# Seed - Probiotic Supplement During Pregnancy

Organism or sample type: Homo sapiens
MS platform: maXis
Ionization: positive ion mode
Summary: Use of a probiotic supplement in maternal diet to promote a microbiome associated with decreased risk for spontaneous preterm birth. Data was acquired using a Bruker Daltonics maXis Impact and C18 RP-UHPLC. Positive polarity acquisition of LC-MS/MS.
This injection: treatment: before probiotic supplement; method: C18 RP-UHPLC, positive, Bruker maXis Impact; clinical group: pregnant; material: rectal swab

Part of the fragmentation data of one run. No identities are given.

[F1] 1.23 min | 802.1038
179.067	34
181.083	999
182.087	128
183.099	427
184.105	24
644.007	54

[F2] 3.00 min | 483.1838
137.059	111
239.123	79
240.127	47
267.120	54
297.111	50
483.184	999

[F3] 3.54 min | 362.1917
89.061	123
145.018	112
209.050	112
359.685	111
360.172	141
362.194	999

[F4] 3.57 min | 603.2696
209.049	26
227.060	469
228.063	41
245.070	507
246.073	55
263.080	329
264.086	33
415.165	999
416.168	205
417.169	35

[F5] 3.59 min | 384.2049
89.061	40
107.052	59
189.042	42
227.063	61
233.072	45
382.200	58
384.203	999

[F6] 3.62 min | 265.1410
98.975	29
107.049	75
133.062	28
135.080	27
163.111	25
175.108	24
176.081	29
209.115	23
263.126	55
265.140	999

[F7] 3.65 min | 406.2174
89.061	24
127.038	22
133.064	18
149.058	23
189.044	25
327.055	23
403.198	25
403.713	42
406.216	999

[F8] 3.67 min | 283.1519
107.048	74
146.039	53
166.093	54
193.060	56
253.084	64
281.138	54
281.175	127
283.151	999

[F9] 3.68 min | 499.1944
151.037	96
181.050	44
226.077	44
283.152	40
337.100	45
347.054	43
428.743	58
497.167	68
499.194	999

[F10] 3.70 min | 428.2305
89.059	22
232.067	25
233.067	23
241.136	15
277.095	16
403.214	19
425.225	35
425.724	49
426.228	27
428.230	999

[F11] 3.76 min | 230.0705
77.039	98
105.034	778
145.017	85
147.984	127
149.061	257
160.992	999
165.994	87
179.002	696
197.013	412
215.023	172

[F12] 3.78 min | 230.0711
77.039	205
105.034	999
145.017	125
147.984	225
149.060	395
160.992	920
165.994	111
179.002	852
197.012	432
215.021	193

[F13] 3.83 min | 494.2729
133.086	7
218.101	8
233.072	9
251.167	14
263.125	8
269.042	7
491.266	26
491.762	31
492.267	7
494.273	999

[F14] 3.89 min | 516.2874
89.059	11
133.086	14
137.098	12
305.139	42
306.143	14
337.104	9
513.277	26
513.781	13
514.277	9
516.287	999

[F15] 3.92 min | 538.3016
166.094	11
267.057	7
277.106	13
333.068	8
477.250	7
478.256	8
535.290	18
535.796	18
536.286	9
538.303	999

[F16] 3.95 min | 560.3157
133.086	8
144.078	5
177.114	9
337.108	14
557.306	16
557.808	14
558.300	6
560.315	999

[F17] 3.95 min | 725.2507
259.092	27
365.092	44
383.149	63
415.111	28
725.248	999

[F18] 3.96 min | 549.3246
89.060	225
133.087	596
144.079	103
166.092	175
177.115	225
221.140	112
233.080	116
337.110	999
338.112	256
339.118	79

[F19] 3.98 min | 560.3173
73.031	82
89.061	429
102.068	154
133.089	421
134.090	74
177.115	197
335.187	75
337.109	774
338.114	124
560.317	999

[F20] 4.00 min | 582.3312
80.056	21
89.062	64
102.070	22
124.083	16
133.087	87
177.113	16
337.108	33
579.315	29
579.819	17
582.331	999

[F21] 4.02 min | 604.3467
133.088	10
144.080	10
177.117	7
233.081	7
303.042	6
337.110	7
601.331	23
601.836	7
604.346	999

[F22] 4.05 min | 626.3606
205.052	20
479.001	19
540.014	27
541.020	57
559.031	22
623.044	537
623.353	27
623.852	18
624.045	177
626.361	999

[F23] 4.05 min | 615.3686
89.062	275
133.088	999
144.078	332
177.116	661
335.095	145
337.114	165
365.141	144
612.339	194
612.840	135
613.233	140

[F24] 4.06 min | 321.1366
110.978	49
123.084	49
222.081	49
261.116	46
321.136	999

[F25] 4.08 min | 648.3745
177.116	12
335.189	14
337.112	161
338.114	21
365.138	9
622.037	12
645.371	17
645.859	9
648.376	999

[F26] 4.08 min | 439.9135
233.082	999
277.105	323
437.263	407
438.250	516
439.913	577

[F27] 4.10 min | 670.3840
89.061	11
349.200	12
623.032	13
667.364	28
667.873	18
670.383	999

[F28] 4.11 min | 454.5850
149.058	497
249.152	626
452.289	576
452.913	999

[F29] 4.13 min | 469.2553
189.044	168
233.071	137
249.109	147
262.122	110
419.890	110
467.253	256
469.256	999

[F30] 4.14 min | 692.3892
166.088	19
337.113	30
689.399	24
692.385	999

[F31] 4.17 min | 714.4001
133.085	86
146.093	48
177.112	43
357.110	89
383.148	61
714.401	999

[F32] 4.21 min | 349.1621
175.115	27
333.204	27
347.187	38
349.162	999

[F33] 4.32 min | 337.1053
253.073	31
335.184	999
337.106	246

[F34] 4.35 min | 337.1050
167.069	89
255.089	33
273.104	34
277.173	21
335.183	999
337.103	250

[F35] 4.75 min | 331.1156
105.035	74
105.072	36
149.062	58
329.141	43
331.116	999

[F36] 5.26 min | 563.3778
129.092	29
351.178	28
561.340	109
563.375	999

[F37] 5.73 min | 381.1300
259.090	115
381.129	999

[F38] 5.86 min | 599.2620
142.938	250
261.106	37
311.125	999
312.127	160
313.125	69
329.138	24
363.121	30
365.136	27
597.305	41
599.256	59

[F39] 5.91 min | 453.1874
105.034	58
149.059	244
150.060	18
179.002	27
278.016	16
453.188	999

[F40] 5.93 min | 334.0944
105.033	710
106.037	52
149.059	999
150.062	94
160.991	345
179.001	271
197.011	170
215.023	62
249.042	56
267.053	53

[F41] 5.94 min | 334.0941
105.033	761
106.036	60
149.059	999
150.062	103
160.990	386
179.001	270
197.011	172
215.022	74
249.042	58
267.053	47

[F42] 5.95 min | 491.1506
105.033	610
149.059	931
160.990	168
179.001	123
249.043	108
334.094	999
335.096	104
371.079	239
475.104	581
476.108	177

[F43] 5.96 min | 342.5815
105.033	999
106.036	88
149.059	715
163.075	83
194.974	97
204.969	90
212.982	75
220.989	120
238.999	95
265.015	167

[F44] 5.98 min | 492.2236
105.033	653
149.059	999
160.991	152
326.160	170
334.094	979
337.203	177
355.213	262
371.077	295
373.225	318
475.103	559

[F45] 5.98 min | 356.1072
105.033	420
106.037	43
149.058	999
150.065	31
160.989	68
179.001	52
197.009	37
249.044	38
337.203	115
338.206	35

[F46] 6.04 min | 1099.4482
337.101	45
919.397	34
920.378	18
979.359	18
979.413	56
980.405	34
1039.440	194
1040.435	82
1041.452	33
1099.452	999

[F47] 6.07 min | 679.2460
337.102	632
338.107	117
361.231	31
365.134	999
365.226	42
366.136	210
367.144	42
367.238	41
677.440	81

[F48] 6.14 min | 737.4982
337.104	13
614.284	21
675.298	11
734.309	31
735.314	18
735.481	19
737.496	999

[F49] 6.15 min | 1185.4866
337.103	42
1006.427	19
1065.453	81
1066.460	28
1125.468	202
1126.464	86
1185.485	999

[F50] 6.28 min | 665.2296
335.123	41
337.102	885
338.107	143
351.117	999
352.121	255
663.420	67

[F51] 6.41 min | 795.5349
792.470	18
792.942	25
793.469	30
795.534	999

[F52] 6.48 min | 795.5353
365.137	270
366.137	108
401.120	54
451.172	151
452.167	49
453.174	64
453.246	65
792.459	62
792.971	103
795.535	999

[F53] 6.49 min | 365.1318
105.033	105
106.036	21
160.990	20
163.074	26
164.075	7
179.000	15
197.010	8
365.131	999

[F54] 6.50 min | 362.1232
77.039	24
105.032	999
106.036	86
160.989	176
163.073	529
164.077	62
179.000	139
197.010	98

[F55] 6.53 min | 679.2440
163.072	28
337.101	999
338.105	217
339.103	45
365.132	665
366.137	135
371.168	25
676.388	194
676.890	177
677.395	138

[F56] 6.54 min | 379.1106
105.032	575
106.036	46
163.074	999
164.076	110
379.111	25

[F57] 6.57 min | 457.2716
136.920	84
154.931	68
172.940	18
333.135	72
351.148	57
365.145	14
369.156	75
454.189	65
455.189	27
457.272	999

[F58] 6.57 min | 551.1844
105.032	122
149.058	999
150.061	107
193.084	51
333.087	37
548.378	36

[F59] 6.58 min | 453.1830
136.919	294
154.929	101
172.939	73
333.136	113
351.148	116
365.134	26
369.159	131
371.157	55
419.174	27
453.183	999

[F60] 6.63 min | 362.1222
105.032	999
106.035	77
160.989	208
161.992	20
163.073	641
164.076	87
178.999	164
197.009	95
215.019	40
243.095	76

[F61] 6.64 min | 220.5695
77.038	89
105.032	964
147.982	121
160.989	999
161.093	109
161.993	85
165.993	111
178.998	450
197.010	290
215.021	159

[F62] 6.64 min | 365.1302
105.032	221
106.035	31
160.988	30
163.072	52
164.076	10
178.998	32
197.009	23
243.095	60
244.098	13
365.130	999

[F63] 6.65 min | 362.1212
77.037	23
105.032	999
106.035	92
160.989	209
163.073	604
164.076	73
178.998	162
197.009	100
215.019	47
243.095	80

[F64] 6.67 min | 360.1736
77.038	26
105.031	999
106.035	68
160.988	177
163.072	708
164.075	67
178.998	146
197.008	96
215.018	29

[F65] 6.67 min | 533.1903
105.031	774
149.057	213
160.988	120
163.072	999
301.103	160
362.120	349
381.094	301
399.104	326
503.127	656
504.132	212

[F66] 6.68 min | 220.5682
77.038	231
81.033	62
105.031	999
117.000	92
147.981	86
160.989	772
165.990	117
178.998	406
197.008	266
215.019	92

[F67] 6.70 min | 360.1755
105.032	999
106.035	73
160.989	155
163.073	784
164.076	79
178.999	143
197.009	78
215.019	28
283.024	22
319.044	21

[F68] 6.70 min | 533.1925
105.032	737
160.989	114
163.073	903
301.105	258
362.122	574
381.096	384
399.107	329
503.131	999
504.134	304
521.141	140

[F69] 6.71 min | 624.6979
133.085	37
177.110	28
393.964	28
477.982	48
539.999	124
558.010	45
622.020	999
622.684	67
623.022	232
624.689	484

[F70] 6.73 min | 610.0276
89.060	39
133.086	48
144.077	29
177.113	33
247.205	29
451.231	27
495.260	25
608.018	109
608.353	95
610.024	999

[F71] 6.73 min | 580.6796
89.060	51
121.065	35
133.086	64
177.113	36
407.205	38
451.231	37
578.361	42
578.667	144
579.001	103
580.672	999

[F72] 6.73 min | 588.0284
89.060	619
121.065	343
133.086	924
177.112	348
407.205	505
451.231	502
495.255	419
565.996	999
566.330	845
566.666	383

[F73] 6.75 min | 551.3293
89.061	63
121.065	44
133.087	79
177.114	41
247.208	35
407.210	38
451.236	53
549.320	209
549.656	158
551.326	999

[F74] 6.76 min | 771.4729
89.061	18
121.066	9
133.087	38
144.078	10
177.114	20
247.207	19
291.234	17
768.460	15
768.966	14
771.468	999

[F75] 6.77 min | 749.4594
89.061	20
102.068	9
121.066	9
133.087	45
177.114	25
247.208	20
291.235	20
746.446	15
746.952	14
749.455	999

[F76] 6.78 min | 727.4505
89.061	21
121.068	9
124.083	8
133.089	37
177.115	18
247.210	20
291.238	14
724.440	13
724.942	10
727.448	999

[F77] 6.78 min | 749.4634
89.061	19
133.088	31
177.115	15
247.210	20
291.238	15
451.238	8
746.450	16
746.958	12
747.466	8
749.461	999

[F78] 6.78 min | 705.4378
89.061	16
121.067	11
133.089	33
177.115	17
247.210	19
291.237	14
365.142	11
702.424	17
702.927	12
705.434	999

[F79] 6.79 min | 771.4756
89.061	24
133.088	34
177.115	19
247.211	17
291.235	16
705.437	16
705.933	13
768.465	11
768.968	14
771.475	999

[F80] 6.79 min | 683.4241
89.061	18
121.067	11
133.088	34
165.094	8
177.115	17
247.210	19
291.237	11
680.412	17
680.914	13
683.420	999

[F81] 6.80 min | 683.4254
89.062	15
121.068	8
133.089	25
177.116	12
247.211	12
291.238	9
640.373	7
680.414	19
680.917	13
683.424	999

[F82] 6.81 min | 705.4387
89.062	12
121.067	6
133.089	22
177.116	8
247.211	14
291.237	10
365.144	14
702.430	14
702.931	13
705.437	999

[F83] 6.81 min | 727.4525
89.062	12
121.067	10
133.089	26
177.116	19
247.212	14
291.238	11
661.412	11
724.441	16
724.942	13
727.451	999

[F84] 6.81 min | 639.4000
89.062	14
121.067	10
133.089	24
177.116	12
247.211	13
291.238	9
636.388	22
636.888	16
637.392	7
639.396	999

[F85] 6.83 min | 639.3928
89.062	16
121.066	8
133.088	22
177.115	10
247.210	14
291.236	8
636.383	21
636.885	13
637.387	10
639.392	999

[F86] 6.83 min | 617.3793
89.061	12
121.066	10
133.088	20
177.115	9
247.209	11
540.014	10
614.370	21
614.870	14
615.372	9
617.378	999

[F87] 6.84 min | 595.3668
89.062	16
121.067	15
133.088	21
177.114	11
247.210	11
291.237	7
592.355	24
592.858	18
593.358	9
595.364	999

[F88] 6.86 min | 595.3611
89.061	17
121.065	15
133.087	20
177.113	8
247.208	8
291.235	6
592.351	21
592.857	12
593.354	13
595.360	999

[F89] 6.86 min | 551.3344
89.061	14
121.066	16
133.087	22
165.093	8
177.113	10
247.208	10
548.324	24
548.827	21
549.327	15
551.334	999

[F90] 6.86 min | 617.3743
133.086	26
337.109	18
477.993	18
540.009	50
614.367	21
614.699	25
614.866	21
615.036	22
615.367	24
617.373	999

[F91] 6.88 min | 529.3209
89.061	11
121.066	20
133.087	21
247.209	9
375.203	9
507.284	9
526.310	29
526.812	22
527.319	12
529.319	999

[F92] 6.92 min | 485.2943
89.061	27
121.067	38
133.087	23
385.180	30
419.232	28
482.287	57
482.790	45
483.281	44
483.312	36
485.293	999

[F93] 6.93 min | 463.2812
379.165	326
397.174	248
415.187	285
416.188	139
433.197	361
434.195	68
451.209	115
460.275	165
460.768	101
463.282	999

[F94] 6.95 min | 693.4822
89.061	10
133.087	7
337.109	12
379.152	34
385.181	11
690.421	199
690.923	135
691.425	78
691.930	23
693.481	999

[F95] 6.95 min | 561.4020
133.086	6
561.402	999

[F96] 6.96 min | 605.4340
133.088	5
177.115	5
602.371	10
602.865	8
603.366	7
605.434	999

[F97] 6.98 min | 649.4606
89.060	12
133.089	12
337.112	38
351.165	7
369.182	14
646.402	227
646.903	170
647.404	94
647.904	39
649.461	999

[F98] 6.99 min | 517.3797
89.062	8
133.088	10
395.138	6
515.377	5
517.381	999

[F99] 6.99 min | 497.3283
89.062	27
133.089	26
177.114	18
379.169	12
415.189	16
433.202	13
494.319	30
494.819	25
495.322	19
497.328	999

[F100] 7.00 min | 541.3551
85.103	7
89.061	28
133.088	14
144.078	7
177.119	10
538.344	26
538.846	8
539.356	13
541.354	999
